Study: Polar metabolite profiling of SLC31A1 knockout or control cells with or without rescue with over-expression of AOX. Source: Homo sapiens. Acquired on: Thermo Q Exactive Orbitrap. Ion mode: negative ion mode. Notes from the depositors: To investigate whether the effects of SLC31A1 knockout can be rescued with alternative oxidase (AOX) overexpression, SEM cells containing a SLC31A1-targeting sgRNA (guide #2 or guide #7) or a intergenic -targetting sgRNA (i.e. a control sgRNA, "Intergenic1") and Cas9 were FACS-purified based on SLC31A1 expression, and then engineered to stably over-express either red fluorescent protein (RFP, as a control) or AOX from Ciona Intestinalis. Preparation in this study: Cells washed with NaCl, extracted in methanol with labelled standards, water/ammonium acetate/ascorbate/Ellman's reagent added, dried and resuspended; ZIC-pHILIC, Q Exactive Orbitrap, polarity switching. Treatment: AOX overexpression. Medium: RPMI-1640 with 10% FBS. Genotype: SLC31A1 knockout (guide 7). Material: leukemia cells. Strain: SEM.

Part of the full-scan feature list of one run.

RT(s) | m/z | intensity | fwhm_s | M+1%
480 | 333.083 | 2.2e5 | 7 | -
480 | 250.029 | 2.0e5 | 7 | -
480 | 319.031 | 1.9e5 | 4 | -
480 | 243.063 | 1.4e5 | 4 | -
480 | 276.988 | 1.4e5 | 4 | -
480 | 387.057 | 1.3e5 | 4 | -
480 | 384.051 | 1.3e5 | 12 | 20
480 | 437.072 | 1.3e5 | 4 | -
481 | 365.054 | 1.3e6 | 12 | -
481 | 383.047 | 1.2e6 | 9 | -
481 | 391.033 | 1.2e6 | 8 | -
481 | 291.084 | 1.2e6 | 46 | -
481 | 148.022 | 4.4e5 | 13 | -
481 | 364.058 | 3.4e5 | 6 | -
481 | 371.047 | 2.3e5 | 9 | -
481 | 311.052 | 2.2e5 | 22 | -
481 | 312.066 | 1.9e5 | 9 | -
481 | 297.023 | 1.9e5 | 4 | -
481 | 349.059 | 1.8e5 | 12 | -
481 | 315.057 | 1.7e5 | 10 | -
481 | 437.105 | 1.5e5 | 10 | -
481 | 487.094 | 1.5e5 | 4 | -
481 | 393.068 | 1.4e5 | 4 | 23
481 | 347.062 | 1.4e5 | 4 | -
481 | 504.108 | 1.2e5 | 4 | -
481 | 227.202 | 1.2e5 | 4 | -
483 | 497.025 | 1.6e5 | 12 | -
483 | 292.039 | 1.0e6 | 11 | -
483 | 192.023 | 1.0e6 | 15 | -
483 | 130.023 | 6.9e5 | 19 | -
483 | 149.046 | 5.4e5 | 12 | -
483 | 288.041 | 5.1e5 | 13 | -
483 | 178.992 | 4.9e5 | 42 | -
483 | 364.041 | 4.1e5 | 12 | -
483 | 395.064 | 3.3e5 | 7 | -
483 | 319.048 | 2.8e5 | 12 | -
483 | 390.037 | 2.5e5 | 7 | -
483 | 469.030 | 2.5e5 | 4 | -
483 | 292.087 | 2.3e5 | 7 | -
483 | 335.060 | 2.3e5 | 3 | -
483 | 375.999 | 2.2e5 | 10 | -
483 | 331.029 | 1.8e5 | 21 | -
483 | 426.937 | 1.4e5 | 4 | -
484 | 362.042 | 7.6e5 | 13 | -
484 | 331.068 | 6.6e5 | 36 | 24
484 | 403.062 | 2.7e5 | 15 | -
484 | 154.015 | 1.2e6 | 54 | -
484 | 116.007 | 9.5e5 | 10 | -
484 | 317.033 | 9.0e5 | 11 | -
484 | 214.997 | 8.1e5 | 15 | -
484 | 338.045 | 7.5e5 | 10 | 24
484 | 345.028 | 4.7e5 | 9 | 5
484 | 348.058 | 3.5e5 | 15 | -
484 | 323.080 | 3.5e5 | 8 | -
484 | 112.986 | 3.1e5 | 48 | -
484 | 285.025 | 2.8e5 | 21 | 7
484 | 390.049 | 2.8e5 | 9 | -
484 | 358.040 | 2.8e5 | 12 | -
484 | 366.057 | 2.3e5 | 4 | -
484 | 183.007 | 2.3e5 | 7 | -
484 | 249.042 | 2.2e5 | 4 | -
484 | 73.029 | 2.1e5 | 22 | -
484 | 374.054 | 1.8e5 | 4 | -
484 | 341.074 | 1.6e5 | 4 | -
484 | 344.032 | 1.5e5 | 4 | -
484 | 381.031 | 1.2e5 | 4 | -
484 | 346.060 | 1.2e5 | 4 | -
484 | 247.995 | 1.1e5 | 4 | -
484 | 392.037 | 1.1e5 | 9 | -
484 | 241.035 | 1.1e5 | 4 | -
486 | 235.046 | 7.6e5 | 11 | -
486 | 323.043 | 5.7e5 | 12 | -
486 | 192.040 | 4.2e5 | 12 | -
486 | 145.028 | 3.9e5 | 9 | -
486 | 144.997 | 3.9e5 | 9 | -
486 | 248.078 | 3.1e5 | 6 | -
486 | 379.033 | 2.7e5 | 8 | -
486 | 292.068 | 2.6e5 | 46 | -
486 | 114.020 | 2.6e5 | 37 | -
486 | 351.094 | 2.5e5 | 15 | -
486 | 276.073 | 2.2e5 | 6 | -
486 | 379.070 | 1.8e5 | 12 | -
486 | 322.048 | 1.7e5 | 21 | -
486 | 409.043 | 1.3e5 | 4 | -
486 | 418.996 | 1.2e5 | 4 | -
486 | 309.083 | 1.2e5 | 12 | -
486 | 403.556 | 1.0e5 | 15 | -
486 | 368.073 | 9.9e4 | 4 | -
486 | 321.065 | 9.8e4 | 13 | -
487 | 316.037 | 1.5e5 | 16 | -
487 | 336.058 | 1.3e6 | 13 | -
487 | 373.079 | 8.4e5 | 20 | -
487 | 100.040 | 5.8e5 | 40 | -
487 | 140.983 | 5.8e5 | 15 | -
487 | 119.035 | 3.6e5 | 16 | -
487 | 175.044 | 3.0e5 | 28 | -
487 | 202.973 | 2.1e5 | 6 | -
487 | 299.022 | 2.1e5 | 9 | -
487 | 421.080 | 1.4e5 | 4 | -
487 | 317.051 | 1.3e5 | 4 | -
